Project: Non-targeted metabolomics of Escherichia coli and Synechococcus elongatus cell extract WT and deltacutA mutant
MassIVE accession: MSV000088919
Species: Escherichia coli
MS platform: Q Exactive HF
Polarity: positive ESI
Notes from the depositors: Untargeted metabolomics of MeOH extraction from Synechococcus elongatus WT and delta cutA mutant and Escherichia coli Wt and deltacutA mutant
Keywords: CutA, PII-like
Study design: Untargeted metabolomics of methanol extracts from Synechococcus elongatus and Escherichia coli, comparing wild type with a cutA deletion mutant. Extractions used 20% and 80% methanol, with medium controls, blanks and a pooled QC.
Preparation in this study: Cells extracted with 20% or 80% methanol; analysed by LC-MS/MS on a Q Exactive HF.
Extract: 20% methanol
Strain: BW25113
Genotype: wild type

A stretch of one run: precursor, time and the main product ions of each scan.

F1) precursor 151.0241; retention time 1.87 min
peak_mz = 67.0549 98.9845 103.0242 109.0644 110.9392 122.9835 133.0343 151.0241
RelativeIntensity = 18.4 48.8 25.0 25.7 21.3 29.2 100.0 78.1

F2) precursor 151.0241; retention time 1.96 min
peak_mz = 52.9611 67.0549 81.0707 98.9844 103.0242 109.0652 122.9846 133.0347 151.0240
RelativeIntensity = 19.0 19.9 29.1 61.4 26.5 28.4 34.8 55.5 100.0

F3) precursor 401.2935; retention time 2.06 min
peak_mz = 74.0970 147.1851 183.1618 290.0688 303.3318
RelativeIntensity = 100.0 5.5 11.9 3.5 5.4

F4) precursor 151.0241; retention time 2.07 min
peak_mz = 85.0571 93.0869 98.9843 99.0005 105.0702 122.9847 128.0197 133.0343 151.0240
RelativeIntensity = 22.7 22.4 73.1 22.2 23.9 32.3 21.6 60.8 100.0

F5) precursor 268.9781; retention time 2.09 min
peak_mz = 73.0471 91.0571 177.0073 268.9772
RelativeIntensity = 2.2 2.5 3.0 100.0

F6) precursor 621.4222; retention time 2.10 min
peak_mz = 59.9116 74.0970 147.1859 183.1623 185.1600 216.8893 298.0916 303.3333 428.9027 574.9702
RelativeIntensity = 5.2 100.0 9.4 51.2 20.2 45.1 6.8 11.7 6.7 6.8

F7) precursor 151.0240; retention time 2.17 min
peak_mz = 98.9845 103.0237 122.9842 133.0347 151.0242
RelativeIntensity = 31.1 31.0 52.0 90.1 100.0

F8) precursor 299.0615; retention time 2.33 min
peak_mz = 223.1103 266.9968 281.0516 283.0302 285.0270 299.0617
RelativeIntensity = 5.1 5.4 8.7 16.5 9.1 100.0

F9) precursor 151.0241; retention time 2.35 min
peak_mz = 95.0860 98.9844 103.0246 103.1106 109.0641 109.1017 122.9842 123.0807 126.8476 133.0343 151.0240
RelativeIntensity = 17.7 51.2 21.6 17.9 19.4 19.6 25.7 23.4 18.5 68.7 100.0

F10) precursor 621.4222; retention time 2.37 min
peak_mz = 74.0970 147.1852 183.1622 193.1834 220.2774 442.4413
RelativeIntensity = 100.0 10.4 53.4 5.0 9.8 5.8

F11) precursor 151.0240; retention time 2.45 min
peak_mz = 60.9863 62.9546 98.9842 103.0245 109.0652 122.9843 123.0806 133.0349 151.0241
RelativeIntensity = 19.9 19.9 45.9 35.2 24.5 34.3 25.6 67.7 100.0

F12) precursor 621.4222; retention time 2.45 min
peak_mz = 74.0969 75.0932 147.0828 147.1852 172.0385 183.1624 185.1586
RelativeIntensity = 100.0 5.8 5.6 9.6 5.4 58.2 14.8

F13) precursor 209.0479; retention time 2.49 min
peak_mz = 59.0220 101.8580 105.0131 123.0232 133.0077 135.0229 153.0329 161.0387 173.0390 185.9267 203.9378
RelativeIntensity = 9.7 10.4 9.8 40.1 13.8 100.0 26.1 15.7 24.5 13.6 71.1

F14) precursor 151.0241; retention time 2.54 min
peak_mz = 98.9845 105.0703 109.9026 133.0348 151.0243
RelativeIntensity = 21.0 24.3 19.6 71.2 100.0

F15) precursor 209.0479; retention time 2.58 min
peak_mz = 123.0235 135.0229 153.0335 161.0384 173.0387 185.9285 203.9381 209.0448
RelativeIntensity = 65.8 100.0 41.2 21.1 44.7 27.4 60.8 19.8

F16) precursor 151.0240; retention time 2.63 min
peak_mz = 95.0860 98.9846 122.9844 133.0342 151.0244
RelativeIntensity = 50.6 50.9 36.5 71.9 100.0

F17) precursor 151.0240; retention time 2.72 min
peak_mz = 95.0859 105.0699 122.9839 133.0347 151.0238
RelativeIntensity = 34.5 28.1 57.9 63.3 100.0

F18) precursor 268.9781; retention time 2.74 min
peak_mz = 69.3828 73.0472 80.6759 81.6850 85.2764 87.4299 146.5428 211.9948 222.3967 225.3478 232.3640 268.9774
RelativeIntensity = 2.0 2.5 1.7 1.8 1.8 2.1 2.2 2.3 3.8 1.8 1.9 100.0

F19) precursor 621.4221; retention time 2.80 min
peak_mz = 61.9417 74.0970 147.1861 183.1622 185.1601 216.7617 303.1239 303.3324 356.1818 421.1522
RelativeIntensity = 5.4 100.0 7.5 54.3 17.6 35.8 5.4 11.2 5.5 6.0

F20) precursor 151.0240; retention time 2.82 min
peak_mz = 81.0705 98.9841 133.0344 151.0238
RelativeIntensity = 24.3 36.3 63.5 100.0

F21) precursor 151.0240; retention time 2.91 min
peak_mz = 98.9848 109.0648 122.9835 133.0346 151.0241
RelativeIntensity = 23.4 31.3 26.5 85.0 100.0

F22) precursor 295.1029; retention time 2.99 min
peak_mz = 53.9892 73.0472 91.0576 120.9625 169.0772 225.0423 266.9988 281.0515 283.0299
RelativeIntensity = 8.6 27.2 30.7 6.4 7.7 13.1 32.3 16.1 100.0

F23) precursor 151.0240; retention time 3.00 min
peak_mz = 69.8931 109.0649 133.0348 151.0243
RelativeIntensity = 20.7 38.6 100.0 86.0

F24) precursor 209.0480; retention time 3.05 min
peak_mz = 73.0479 79.0442 123.0230 135.0233 153.0335 161.0383 173.0390 185.9277 203.9390
RelativeIntensity = 10.4 10.0 51.9 100.0 23.7 11.5 41.3 19.1 49.6

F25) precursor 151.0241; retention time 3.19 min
peak_mz = 59.0604 72.0448 80.0335 133.0348 151.0240
RelativeIntensity = 25.0 26.8 35.3 100.0 83.1

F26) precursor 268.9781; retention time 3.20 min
peak_mz = 67.9973 73.0472 135.0425 268.9771
RelativeIntensity = 2.6 2.6 3.3 100.0

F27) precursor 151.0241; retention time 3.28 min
peak_mz = 98.9846 103.0243 122.9833 133.0343 151.0242
RelativeIntensity = 35.6 45.8 34.8 89.6 100.0

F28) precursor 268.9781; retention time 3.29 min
peak_mz = 52.9343 116.8979 149.0111 177.0066 224.2800 268.9774
RelativeIntensity = 2.4 2.8 5.5 3.8 3.6 100.0

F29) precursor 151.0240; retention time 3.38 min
peak_mz = 75.0435 118.8484 133.0344 151.0229
RelativeIntensity = 24.4 21.4 100.0 50.6

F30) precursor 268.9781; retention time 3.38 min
peak_mz = 73.0475 167.2119 177.0078 268.9773
RelativeIntensity = 3.4 3.1 3.6 100.0
